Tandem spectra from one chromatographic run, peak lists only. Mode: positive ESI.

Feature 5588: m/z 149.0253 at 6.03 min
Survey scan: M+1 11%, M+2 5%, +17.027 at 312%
65.039 / 9999

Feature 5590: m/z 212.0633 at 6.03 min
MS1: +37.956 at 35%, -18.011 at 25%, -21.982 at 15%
83.062 / 9999
89.055 / 9999
124.083 / 9999

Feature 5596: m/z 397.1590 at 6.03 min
72.047 / 360
85.028 / 360
100.072 / 9999
110.072 / 360
136.043 / 360
136.059 / 720
146.021 / 720
156.078 / 720
170.093 / 360
202.072 / 720
210.001 / 360
210.017 / 360
210.029 / 720
219.100 / 1080
219.110 / 360
224.063 / 360
242.068 / 360
247.151 / 360
248.955 / 360
250.089 / 720
265.099 / 1080

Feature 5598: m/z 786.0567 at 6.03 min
210.003 / 1034
210.019 / 1034
245.129 / 1034
351.046 / 1034
640.239 / 1034
704.333 / 5170
704.377 / 1034
704.698 / 9999
705.008 / 2069

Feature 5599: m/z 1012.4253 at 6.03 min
704.680 / 267
705.030 / 267
786.071 / 267
786.386 / 267
1012.429 / 9999

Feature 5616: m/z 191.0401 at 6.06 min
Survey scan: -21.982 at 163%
84.050 / 9999
90.056 / 5000
111.026 / 5000
128.071 / 5000

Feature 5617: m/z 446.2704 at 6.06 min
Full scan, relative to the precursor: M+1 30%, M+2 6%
60.052 / 584
62.980 / 584
70.062 / 1168
86.092 / 584
112.087 / 1168
120.008 / 1752
140.075 / 584
157.108 / 1752
164.031 / 9999
210.155 / 584
211.142 / 1168
225.169 / 3268
242.196 / 584
253.165 / 2920
270.189 / 1752
300.164 / 1168
305.062 / 1752
305.082 / 1168
309.200 / 584
316.155 / 584
327.079 / 2336
339.202 / 584
340.202 / 1168
341.998 / 584
357.223 / 1168
358.185 / 584
358.201 / 1168
375.209 / 2323
375.234 / 3589
387.212 / 584
416.243 / 584
428.226 / 584
428.249 / 1168
428.269 / 1168
429.221 / 2323
429.244 / 3378

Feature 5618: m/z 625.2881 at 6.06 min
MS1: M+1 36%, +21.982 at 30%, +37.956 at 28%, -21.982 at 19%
70.067 / 5000
210.015 / 5000
225.177 / 5000
258.130 / 5000
258.148 / 9999
321.096 / 5000
446.258 / 5000
484.086 / 5000
512.165 / 5000
512.219 / 5000
530.242 / 5000
608.240 / 9999
623.346 / 5000

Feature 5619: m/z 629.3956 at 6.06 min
399.056 / 890
625.298 / 890
629.395 / 9999

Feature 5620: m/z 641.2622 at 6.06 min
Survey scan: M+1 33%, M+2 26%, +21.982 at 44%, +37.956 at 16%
164.034 / 1250
528.167 / 833
624.251 / 417
629.398 / 417
641.271 / 9999

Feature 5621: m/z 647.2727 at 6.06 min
603.246 / 9999
603.263 / 6668
638.758 / 3334

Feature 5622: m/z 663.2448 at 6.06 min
280.080 / 1875
280.106 / 1875
446.097 / 1875
522.094 / 1875
522.126 / 1875
619.174 / 1875
619.223 / 1875
663.252 / 9999

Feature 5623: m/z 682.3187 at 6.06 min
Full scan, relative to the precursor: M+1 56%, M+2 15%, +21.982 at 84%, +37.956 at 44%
70.066 / 5000
164.027 / 5000
201.098 / 5000
318.147 / 5000
357.194 / 5000
373.184 / 9999
421.183 / 5000
449.165 / 5000
462.238 / 9999
462.256 / 5000
495.139 / 5000
519.240 / 5000
577.280 / 9999
577.294 / 9999
595.306 / 5000

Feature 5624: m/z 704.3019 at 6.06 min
527.289 / 390
599.242 / 780
599.270 / 390
682.310 / 780
704.295 / 9999

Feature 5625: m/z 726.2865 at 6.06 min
532.231 / 807
696.304 / 807
704.269 / 807
726.296 / 9999

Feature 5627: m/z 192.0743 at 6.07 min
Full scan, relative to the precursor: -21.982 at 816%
121.097 / 9999

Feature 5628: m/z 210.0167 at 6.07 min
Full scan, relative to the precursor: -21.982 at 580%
72.076 / 5000
84.078 / 5000
117.989 / 9999
118.988 / 5000
118.997 / 9999
119.003 / 5000
146.019 / 5000
152.050 / 9999

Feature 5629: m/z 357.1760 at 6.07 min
136.089 / 9999
208.097 / 5000
225.123 / 5000
225.142 / 5000

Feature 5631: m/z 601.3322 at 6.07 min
164.022 / 905
195.105 / 905
213.121 / 1810
213.140 / 1810
310.171 / 1810
407.201 / 2715
407.227 / 9999
446.088 / 905
495.042 / 905
504.271 / 905
583.231 / 905
583.268 / 2715
583.302 / 1810
583.329 / 905
601.332 / 6982

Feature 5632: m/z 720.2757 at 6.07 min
615.260 / 9999
703.300 / 5000
718.029 / 5000

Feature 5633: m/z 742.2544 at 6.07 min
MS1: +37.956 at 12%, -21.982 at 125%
164.031 / 1039
180.005 / 1039
682.163 / 1039
712.234 / 1039
712.268 / 1039
742.246 / 9999

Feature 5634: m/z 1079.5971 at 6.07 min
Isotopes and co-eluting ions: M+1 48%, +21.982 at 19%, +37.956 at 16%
1079.434 / 541
1079.591 / 9999
1079.887 / 271
1079.951 / 271
1080.016 / 271

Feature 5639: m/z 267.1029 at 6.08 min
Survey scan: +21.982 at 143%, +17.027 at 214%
60.078 / 429
65.038 / 429
81.047 / 429
92.046 / 1288
98.983 / 429
120.045 / 9999
122.070 / 1288
144.922 / 429
146.036 / 429

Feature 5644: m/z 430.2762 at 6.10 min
70.063 / 1371
70.069 / 719
86.094 / 2090
112.078 / 719
113.064 / 719
115.080 / 1371
136.061 / 719
156.106 / 719
157.089 / 719
157.140 / 2743
169.094 / 719
169.127 / 719
175.115 / 2090
175.130 / 719
182.019 / 719
185.120 / 1371
185.143 / 1371
186.110 / 719
187.103 / 719
211.153 / 719
212.095 / 719
228.171 / 1371
229.134 / 4572
241.956 / 719
246.151 / 719
253.163 / 2090
271.171 / 1371
313.233 / 1371
324.208 / 2090
325.186 / 1371
331.109 / 719
341.224 / 2090
342.222 / 2090
359.242 / 9999
359.274 / 2025
395.254 / 2090

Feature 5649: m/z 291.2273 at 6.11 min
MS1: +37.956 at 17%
60.053 / 219
60.083 / 876
62.981 / 438
87.045 / 2207
120.002 / 1847
144.929 / 219
146.114 / 9999
150.014 / 1095
164.029 / 1815

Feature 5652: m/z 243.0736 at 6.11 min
43.019 / 821
45.037 / 1567
59.068 / 821
59.899 / 821
60.057 / 821
60.076 / 2387
60.086 / 821
81.051 / 1567
82.065 / 1567
84.042 / 1567
84.077 / 821
86.099 / 1567
87.047 / 6269
111.065 / 1567
111.071 / 821
112.023 / 1567
112.069 / 821
122.073 / 9999
123.080 / 1567
156.060 / 3134
165.060 / 821
197.105 / 821

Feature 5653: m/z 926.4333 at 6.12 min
866.060 / 9999
923.552 / 9999

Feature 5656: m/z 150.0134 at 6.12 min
61.008 / 5000
62.982 / 9999

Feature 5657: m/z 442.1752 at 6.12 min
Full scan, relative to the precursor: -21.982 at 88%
70.066 / 1999
142.047 / 1999
195.072 / 1999
226.064 / 3999
226.081 / 1999
239.103 / 9999
244.072 / 1999
244.083 / 1999
327.130 / 1999
345.095 / 1999
345.123 / 9999
345.152 / 3999
345.163 / 1999
398.161 / 1999

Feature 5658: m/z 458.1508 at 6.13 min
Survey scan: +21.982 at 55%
164.029 / 3293
255.083 / 1647
317.057 / 1647
326.109 / 1647
339.029 / 3293
458.147 / 9999

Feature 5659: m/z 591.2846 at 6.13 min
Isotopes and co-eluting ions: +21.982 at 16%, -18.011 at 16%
164.022 / 252
225.990 / 252
299.135 / 252
365.149 / 756
428.223 / 503
432.079 / 252
569.249 / 252
573.209 / 252
589.475 / 252
591.285 / 9999

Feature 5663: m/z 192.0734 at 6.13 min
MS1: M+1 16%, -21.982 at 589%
147.041 / 9999

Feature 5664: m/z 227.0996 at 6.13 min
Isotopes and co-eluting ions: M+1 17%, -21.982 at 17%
83.060 / 1999
93.042 / 3999
110.070 / 9999

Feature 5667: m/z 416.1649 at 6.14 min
71.085 / 3331
119.078 / 3331
142.052 / 3331
164.027 / 3331
169.063 / 3331
211.108 / 3331
213.074 / 6662
213.093 / 3331
225.161 / 3331
226.060 / 6662
226.077 / 9999
241.013 / 3331
241.026 / 3331
299.120 / 3331
301.114 / 3331
328.139 / 3331
345.108 / 3331
345.126 / 6662
345.157 / 3331

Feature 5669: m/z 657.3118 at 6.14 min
430.272 / 9999
430.307 / 9999

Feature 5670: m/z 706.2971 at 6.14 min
432.079 / 9999

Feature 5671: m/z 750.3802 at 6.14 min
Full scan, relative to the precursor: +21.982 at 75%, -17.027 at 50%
750.238 / 1494
750.331 / 4448
750.381 / 9999
750.408 / 1494
750.438 / 2988

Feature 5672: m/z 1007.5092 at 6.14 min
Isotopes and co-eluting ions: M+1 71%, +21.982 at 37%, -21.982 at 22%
1007.137 / 392
1007.248 / 392
1007.320 / 784
1007.387 / 774
1007.413 / 382
1007.516 / 9999
1007.636 / 392
1007.775 / 784
1007.802 / 392
1007.967 / 392

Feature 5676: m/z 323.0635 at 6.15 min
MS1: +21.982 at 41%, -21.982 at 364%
153.113 / 3332
174.010 / 6664
174.996 / 3332
194.024 / 9999
204.000 / 6664
262.055 / 6664
287.032 / 3332

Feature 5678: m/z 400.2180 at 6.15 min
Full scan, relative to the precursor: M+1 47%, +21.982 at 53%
70.068 / 5000
97.023 / 2500
102.053 / 5000
136.067 / 7499
137.071 / 2500
141.108 / 5000
143.074 / 2500
150.074 / 2500
161.085 / 2500
161.107 / 2500
169.099 / 9999
232.115 / 2500
235.120 / 2500
240.126 / 5000
240.132 / 5000
250.098 / 5000
251.083 / 5000
251.108 / 9999
283.155 / 2500
311.160 / 2500

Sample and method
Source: Homo sapiens
MS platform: ABI Sciex 6600 TripleTOF
Run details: strain: PLC/PRF/5 (PLC) hepatocellular carcinoma cell line; genotype: wild type; material: Cultured cells; chromatography: HILIC; ACQUITY UPLC BEH Amide (100 x 2.1mm,1.7um)
Title: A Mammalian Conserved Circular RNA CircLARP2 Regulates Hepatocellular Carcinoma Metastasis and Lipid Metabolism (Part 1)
